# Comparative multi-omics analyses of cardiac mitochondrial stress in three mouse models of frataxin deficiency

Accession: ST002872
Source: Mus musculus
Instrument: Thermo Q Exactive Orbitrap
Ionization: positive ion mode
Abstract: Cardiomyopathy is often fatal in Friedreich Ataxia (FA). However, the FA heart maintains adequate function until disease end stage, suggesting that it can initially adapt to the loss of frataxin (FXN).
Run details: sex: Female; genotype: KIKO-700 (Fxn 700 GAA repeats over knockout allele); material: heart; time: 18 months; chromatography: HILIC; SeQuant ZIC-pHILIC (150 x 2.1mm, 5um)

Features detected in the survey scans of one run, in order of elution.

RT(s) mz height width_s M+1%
539 129.102 9.0e4 53 -
539 407.128 8.6e4 10 -
539 201.055 7.7e4 17 -
540 136.076 3.8e5 15 -
540 205.072 2.0e5 19 -
540 264.050 2.0e5 25 -
540 128.070 1.3e5 16 -
541 462.176 1.7e5 14 -
541 267.122 1.3e5 19 -
541 319.076 1.3e5 20 -
541 232.170 1.2e5 9 -
541 147.044 1.0e5 9 -
541 118.065 8.6e4 15 -
541 80.050 7.5e4 61 -
541 110.060 7.0e4 70 -
542 122.074 3.3e5 7 31
542 206.070 2.5e5 21 -
542 122.096 2.1e5 9 -
542 144.102 1.7e5 15 -
544 166.052 3.7e5 32 -
544 265.112 2.4e5 12 -
544 446.198 1.5e5 15 -
544 164.067 1.5e5 19 -
544 115.087 1.2e5 78 -
544 149.071 1.0e5 10 -
544 259.013 8.0e4 17 -
544 347.106 7.9e4 11 -
544 119.049 7.0e4 12 -
544 758.220 6.4e4 20 -
544 404.119 3.5e4 10 -
545 273.123 3.9e5 12 -
545 139.018 3.8e5 26 -
545 281.102 3.5e5 17 -
545 245.098 2.4e5 22 -
545 291.191 2.2e5 11 -
545 230.158 1.5e5 19 -
545 276.156 1.2e5 10 -
545 139.087 8.6e4 34 -
545 73.052 8.4e4 6 -
545 151.087 7.5e4 46 -
545 120.056 7.5e4 52 -
545 199.001 6.8e4 30 -
545 152.082 6.5e4 7 -
545 269.107 6.1e4 12 -
545 84.057 6.0e4 11 -
545 213.160 6.0e4 49 -
545 223.052 5.9e4 14 -
545 218.102 5.9e4 53 -
545 202.009 5.9e4 10 -
545 247.096 5.6e4 15 -
545 158.118 3.2e4 45 -
546 195.032 4.2e5 29 -
546 86.060 1.4e5 52 -
546 363.093 8.4e4 14 -
546 169.079 8.2e4 108 -
546 286.075 8.0e4 15 -
546 326.148 7.8e4 12 -
546 304.176 7.1e4 50 -
546 190.108 7.1e4 46 -
546 270.148 6.2e4 16 -
546 143.082 6.1e4 53 -
546 325.125 5.4e4 12 -
547 203.223 1.7e5 35 -
547 194.085 1.6e5 14 -
547 423.115 1.2e5 15 -
547 499.112 9.8e4 11 -
547 87.044 8.8e4 9 -
547 146.019 7.8e4 37 -
547 568.421 7.6e4 11 -
547 227.223 7.0e4 13 -
547 181.015 5.9e4 16 -
547 280.982 5.6e4 12 -
547 244.095 5.2e4 6 -
547 832.240 3.0e4 14 -
549 144.063 4.0e5 14 -
549 250.145 3.3e5 11 9
549 215.223 2.6e5 44 -
549 154.005 2.1e5 21 -
549 272.126 1.2e5 11 -
549 369.154 1.2e5 11 -
549 205.155 1.1e5 10 -
549 244.129 1.0e5 9 -
549 248.170 8.7e4 44 -
549 180.160 8.5e4 47 -
549 140.038 8.3e4 15 -
549 140.082 7.5e4 44 -
549 242.081 7.3e4 17 -
549 135.055 6.8e4 6 -
549 248.036 6.7e4 19 -
549 179.054 6.7e4 24 -
549 116.144 6.5e4 31 -
549 255.091 5.9e4 9 -
549 280.005 5.7e4 15 -
549 137.059 5.4e4 14 -
549 244.112 5.1e4 4 -
549 140.070 4.8e4 18 -
549 263.055 4.7e4 9 -
549 225.196 4.1e4 40 -
549 342.033 3.9e4 6 -
550 180.044 3.5e5 24 -
550 280.070 2.3e5 21 -
550 228.051 1.4e5 20 -
550 407.102 1.3e5 9 -
550 384.043 1.0e5 14 -
550 439.091 9.5e4 8 -
550 126.066 9.0e4 50 -
550 267.113 7.3e4 15 -
550 301.101 6.7e4 9 -
550 260.124 6.5e4 10 -
550 286.027 6.4e4 11 -
550 379.070 6.1e4 20 -
550 391.123 6.0e4 9 -
550 179.064 5.8e4 47 -
550 157.134 5.7e4 44 -
550 160.097 5.2e4 35 -
550 187.108 5.0e4 6 -
550 181.020 4.7e4 31 -
550 299.990 4.7e4 21 -
550 147.169 4.6e4 28 -
550 368.030 4.4e4 9 -
550 378.038 4.4e4 9 -
550 186.088 4.4e4 18 -
550 274.126 4.1e4 9 -
550 344.985 4.0e4 37 -
550 98.060 3.8e4 45 -
551 161.092 2.4e5 18 -
551 278.008 1.6e5 22 -
551 148.078 1.4e5 28 -
551 157.061 1.2e5 11 -
551 100.112 1.2e5 29 -
551 122.111 9.2e4 12 -
551 128.107 8.4e4 58 -
551 122.053 8.2e4 9 -
551 270.049 6.1e4 10 -
551 354.285 5.8e4 44 -
551 186.185 5.6e4 44 -
551 147.055 5.2e4 41 -
551 147.081 5.2e4 16 -
551 373.322 5.1e4 10 -
551 552.215 4.8e4 8 -
551 163.050 4.3e4 34 -
551 172.112 3.6e4 8 -
551 260.044 3.5e4 43 -
552 139.050 2.3e5 18 -
552 158.165 1.2e5 40 -
552 170.970 1.0e5 16 -
552 185.165 7.0e4 47 -
552 384.055 6.9e4 14 -
552 439.146 6.5e4 9 -
552 120.081 5.7e4 22 -
552 171.138 4.9e4 46 -
552 190.050 4.9e4 21 -
552 123.092 4.9e4 11 -
552 158.081 4.7e4 41 -
552 315.158 4.7e4 12 -
552 129.139 4.3e4 30 -
552 146.981 4.1e4 39 -
552 168.051 3.8e4 45 -
552 123.040 3.7e4 14 -
552 173.092 3.7e4 39 -
552 453.123 3.6e4 10 -
552 245.043 3.3e4 26 -
552 327.008 3.0e4 40 -
552 179.082 3.0e4 35 -
554 178.108 2.1e5 18 -
554 204.098 1.6e5 15 -
554 131.082 1.1e5 57 -
554 230.140 9.5e4 46 -
554 203.103 8.1e4 11 -
554 192.123 6.8e4 15 -
554 84.081 6.6e4 37 -
554 241.155 4.1e4 45 -
554 400.020 4.1e4 24 -
554 343.067 4.0e4 14 -
554 183.025 3.9e4 32 -
554 108.081 3.7e4 51 -
554 96.064 3.5e4 39 -
554 209.079 3.3e4 9 -
554 420.332 3.3e4 18 -
554 180.066 3.2e4 32 -
554 288.144 3.1e4 6 -
555 302.095 7.9e4 13 -
555 167.082 6.8e4 47 -
555 431.141 5.8e4 13 -
555 188.128 5.6e4 17 -
555 230.114 4.6e4 10 -
555 166.098 4.6e4 50 -
555 159.100 4.6e4 45 -
555 324.077 4.5e4 12 -
555 156.102 4.3e4 40 -
555 138.092 3.5e4 30 -
555 376.031 3.2e4 14 -
555 216.227 3.1e4 34 -
555 334.129 3.0e4 6 -
555 160.061 2.7e4 15 -
556 204.123 3.9e5 45 11
556 194.118 1.8e5 49 -
556 125.107 9.7e4 51 -
556 147.077 9.4e4 15 -
556 417.151 8.0e4 13 -
